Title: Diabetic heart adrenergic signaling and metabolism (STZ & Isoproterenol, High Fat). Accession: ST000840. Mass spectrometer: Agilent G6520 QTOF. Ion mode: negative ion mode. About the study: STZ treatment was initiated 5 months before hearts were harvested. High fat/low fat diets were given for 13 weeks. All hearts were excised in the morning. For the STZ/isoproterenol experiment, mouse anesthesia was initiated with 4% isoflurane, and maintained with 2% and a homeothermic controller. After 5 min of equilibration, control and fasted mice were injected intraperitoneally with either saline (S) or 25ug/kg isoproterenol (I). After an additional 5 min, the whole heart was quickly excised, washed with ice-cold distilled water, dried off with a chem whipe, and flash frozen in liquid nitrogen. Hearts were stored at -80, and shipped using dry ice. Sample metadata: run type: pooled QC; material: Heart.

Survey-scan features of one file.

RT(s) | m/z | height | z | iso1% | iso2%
725 | 350.769 | 1.0e3 | - | - | -
725 | 368.736 | 8.4e2 | - | - | -
726 | 288.787 | 1.1e3 | - | - | -
726 | 765.496 | 9.5e2 | - | - | -
727 | 846.497 | 9.5e2 | - | - | -
727 | 326.836 | 9.5e2 | - | - | -
727 | 176.036 | 8.8e2 | - | - | -
730 | 233.034 | 1.7e3 | - | - | -
730 | 192.972 | 1.5e3 | - | - | -
730 | 112.889 | 9.1e2 | - | - | -
730 | 238.993 | 8.8e2 | - | - | -
731 | 280.830 | 1.2e3 | - | - | -
731 | 89.019 | 8.6e2 | - | - | -
732 | 278.834 | 2.4e3 | - | - | -
732 | 208.954 | 9.7e2 | - | - | -
732 | 280.223 | 9.1e2 | - | - | -
733 | 156.989 | 3.1e3 | - | - | -
733 | 214.859 | 1.5e3 | - | - | -
733 | 286.795 | 1.0e3 | - | - | -
733 | 156.904 | 9.3e2 | - | - | -
734 | 203.093 | 3.8e3 | - | - | -
734 | 352.768 | 1.7e3 | - | - | -
734 | 380.072 | 1.7e3 | - | - | -
735 | 845.515 | 8.6e2 | - | - | -
736 | 225.084 | 2.1e3 | - | - | -
737 | 241.047 | 1.7e3 | - | - | -
737 | 263.045 | 8.6e2 | - | - | -
738 | 155.038 | 1.4e3 | - | - | -
740 | 635.185 | 1.3e3 | - | - | -
740 | 165.031 | 9.6e2 | - | - | -
740 | 304.761 | 9.4e2 | - | - | -
740 | 738.479 | 9.1e2 | - | - | -
741 | 370.739 | 9.0e2 | - | - | -
742 | 216.088 | 1.4e3 | - | - | -
742 | 170.997 | 1.0e3 | - | - | -
743 | 260.867 | 1.4e3 | - | - | -
743 | 844.530 | 1.3e3 | - | - | -
743 | 282.989 | 1.3e3 | - | - | -
743 | 254.861 | 9.0e2 | - | - | -
744 | 181.018 | 4.2e3 | - | - | -
744 | 378.089 | 1.5e3 | - | - | -
744 | 306.759 | 9.5e2 | - | - | -
745 | 288.791 | 1.1e3 | - | - | -
746 | 205.069 | 1.0e3 | - | - | -
746 | 503.252 | 9.4e2 | - | - | -
746 | 345.073 | 8.8e2 | - | - | -
747 | 352.765 | 1.6e3 | - | - | -
747 | 437.058 | 9.6e2 | - | - | -
748 | 252.053 | 2.7e3 | - | - | -
748 | 203.047 | 1.2e3 | - | - | -
748 | 192.949 | 9.2e2 | - | - | -
748 | 201.054 | 8.8e2 | - | - | -
749 | 219.019 | 1.5e3 | - | - | -
750 | 344.004 | 1.3e3 | - | - | -
750 | 862.435 | 1.1e3 | - | - | -
750 | 354.763 | 9.2e2 | - | - | -
751 | 243.062 | 1.1e3 | - | - | -
751 | 384.020 | 1.0e3 | - | - | -
752 | 359.976 | 2.6e3 | - | - | -
752 | 233.973 | 1.6e3 | - | - | -
752 | 203.963 | 1.4e3 | - | - | -
752 | 749.497 | 1.2e3 | - | - | -
752 | 270.834 | 1.1e3 | - | - | -
753 | 179.046 | 3.9e3 | - | - | -
753 | 324.002 | 2.5e3 | - | - | -
753 | 188.898 | 1.4e3 | - | - | -
753 | 361.975 | 1.3e3 | - | - | -
753 | 187.989 | 1.1e3 | - | - | -
753 | 221.016 | 1.0e3 | - | - | -
753 | 325.012 | 1.0e3 | - | - | -
753 | 489.258 | 1.0e3 | - | - | -
753 | 249.020 | 9.9e2 | - | - | -
754 | 146.092 | 1.6e3 | - | - | -
754 | 405.139 | 9.8e2 | - | - | -
755 | 195.041 | 4.1e3 | - | - | -
755 | 772.501 | 2.1e3 | - | - | -
755 | 145.052 | 1.6e3 | - | - | -
755 | 370.734 | 1.1e3 | - | - | -
756 | 108.895 | 4.5e3 | - | - | -
756 | 307.052 | 1.7e3 | - | - | -
756 | 318.845 | 8.4e2 | - | - | -
757 | 363.058 | 1.6e3 | - | - | -
757 | 131.074 | 9.1e2 | - | - | -
758 | 225.087 | 3.9e3 | 1 | 19 | -
758 | 426.697 | 9.2e2 | - | - | -
758 | 252.880 | 8.5e2 | - | - | -
759 | 110.892 | 3.3e3 | - | - | -
759 | 503.253 | 9.3e2 | - | - | -
760 | 165.031 | 2.0e3 | - | - | -
760 | 749.491 | 1.1e3 | 1 | 48 | -
760 | 94.974 | 9.8e2 | - | - | -
760 | 414.746 | 9.3e2 | - | - | -
761 | 416.743 | 1.3e3 | - | - | -
761 | 336.798 | 1.1e3 | - | - | -
761 | 248.959 | 1.1e3 | - | - | -
761 | 326.828 | 8.4e2 | - | - | -
762 | 188.894 | 1.9e3 | - | - | -
762 | 334.804 | 1.3e3 | - | - | -
762 | 176.973 | 8.6e2 | - | - | -
763 | 296.805 | 2.2e3 | - | - | -
763 | 442.118 | 1.2e3 | - | - | -
763 | 370.739 | 1.2e3 | - | - | -
763 | 288.791 | 1.1e3 | - | - | -
764 | 358.784 | 2.5e3 | - | - | -
764 | 230.832 | 1.7e3 | - | - | -
764 | 287.038 | 1.1e3 | - | - | -
764 | 434.716 | 1.1e3 | - | - | -
765 | 114.973 | 1.7e3 | - | - | -
765 | 228.837 | 1.7e3 | - | - | -
765 | 408.743 | 8.4e2 | - | - | -
766 | 132.931 | 3.0e3 | - | - | -
766 | 111.012 | 1.1e3 | - | - | -
767 | 334.809 | 9.6e2 | - | - | -
767 | 490.675 | 9.5e2 | - | - | -
768 | 352.768 | 1.7e3 | - | - | -
768 | 134.926 | 9.4e2 | - | - | -
769 | 138.933 | 4.6e3 | - | - | -
769 | 790.504 | 1.5e3 | 1 | 31 | -
770 | 156.982 | 3.5e3 | - | - | -
770 | 248.962 | 1.0e3 | - | - | -
770 | 414.750 | 9.7e2 | - | - | -
771 | 308.084 | 3.0e3 | 1 | 23 | -
771 | 312.779 | 1.9e3 | - | - | -
771 | 350.772 | 1.7e3 | - | - | -
771 | 192.946 | 1.0e3 | - | - | -
771 | 134.931 | 9.5e2 | - | - | -
772 | 196.911 | 1.2e3 | - | - | -
772 | 230.900 | 1.2e3 | - | - | -
773 | 310.782 | 2.8e3 | - | - | -
773 | 188.897 | 1.4e3 | - | - | -
773 | 180.942 | 1.2e3 | - | - | -
773 | 172.991 | 1.2e3 | - | - | -
773 | 738.481 | 8.9e2 | - | - | -
773 | 360.782 | 8.8e2 | - | - | -
774 | 60.989 | 2.0e3 | - | - | -
774 | 191.055 | 9.2e2 | - | - | -
775 | 443.113 | 1.8e3 | - | - | -
776 | 441.115 | 3.3e3 | - | - | -
776 | 260.868 | 1.4e3 | - | - | -
776 | 821.544 | 8.8e2 | - | - | -
776 | 472.709 | 8.4e2 | - | - | -
777 | 294.808 | 4.0e3 | - | - | -
777 | 342.811 | 1.7e3 | - | - | -
777 | 432.717 | 1.4e3 | - | - | -
777 | 366.743 | 1.3e3 | - | - | -
777 | 503.255 | 1.0e3 | - | - | -
777 | 336.804 | 9.3e2 | - | - | -
778 | 292.814 | 2.5e3 | - | - | -
778 | 290.074 | 2.1e3 | - | - | -
778 | 156.904 | 1.8e3 | - | - | -
779 | 337.062 | 2.1e3 | - | - | -
780 | 270.834 | 1.3e3 | - | - | -
782 | 195.041 | 3.4e3 | - | - | -
782 | 212.864 | 1.3e3 | - | - | -
783 | 374.759 | 1.6e3 | - | - | -
783 | 134.930 | 9.6e2 | - | - | -
785 | 370.738 | 1.1e3 | - | - | -
786 | 276.841 | 3.4e3 | - | - | -
786 | 368.740 | 1.9e3 | - | - | -
786 | 792.548 | 1.0e3 | - | - | -
788 | 238.848 | 3.1e3 | - | - | -
789 | 72.965 | 1.5e3 | - | - | -
789 | 248.961 | 9.4e2 | - | - | -
790 | 196.912 | 1.3e3 | - | - | -
790 | 366.745 | 1.2e3 | - | - | -
790 | 192.947 | 1.0e3 | - | - | -
791 | 405.141 | 1.2e3 | - | - | -
792 | 188.894 | 1.5e3 | - | - | -
792 | 334.808 | 1.1e3 | - | - | -
792 | 241.084 | 9.9e2 | - | - | -
792 | 515.259 | 8.7e2 | - | - | -
794 | 117.011 | 1.7e3 | - | - | -
794 | 260.103 | 1.4e3 | - | - | -
794 | 470.237 | 1.1e3 | - | - | -
794 | 489.255 | 1.1e3 | - | - | -
794 | 529.268 | 1.0e3 | - | - | -
794 | 270.832 | 9.8e2 | - | - | -
794 | 176.037 | 9.1e2 | - | - | -
795 | 844.540 | 1.0e3 | - | - | -
795 | 307.099 | 8.8e2 | - | - | -
796 | 270.837 | 1.0e3 | - | - | -
796 | 256.224 | 9.1e2 | - | - | -
797 | 288.791 | 9.5e2 | - | - | -
797 | 1159.957 | 8.5e2 | - | - | -
798 | 116.029 | 1.2e3 | - | - | -
798 | 362.035 | 1.1e3 | - | - | -
798 | 304.764 | 1.1e3 | - | - | -
802 | 487.263 | 1.5e3 | - | - | -
803 | 114.919 | 1.6e3 | - | - | -
803 | 312.777 | 1.5e3 | - | - | -
805 | 336.801 | 9.7e2 | - | - | -
809 | 137.027 | 1.0e3 | - | - | -
810 | 260.866 | 1.1e3 | - | - | -
810 | 270.837 | 1.0e3 | - | - | -
811 | 260.869 | 1.1e3 | - | - | -
814 | 230.834 | 1.5e3 | - | - | -
815 | 145.054 | 1.1e3 | - | - | -
815 | 214.860 | 8.5e2 | - | - | -
816 | 145.051 | 9.4e2 | - | - | -
817 | 405.146 | 9.7e2 | - | - | -
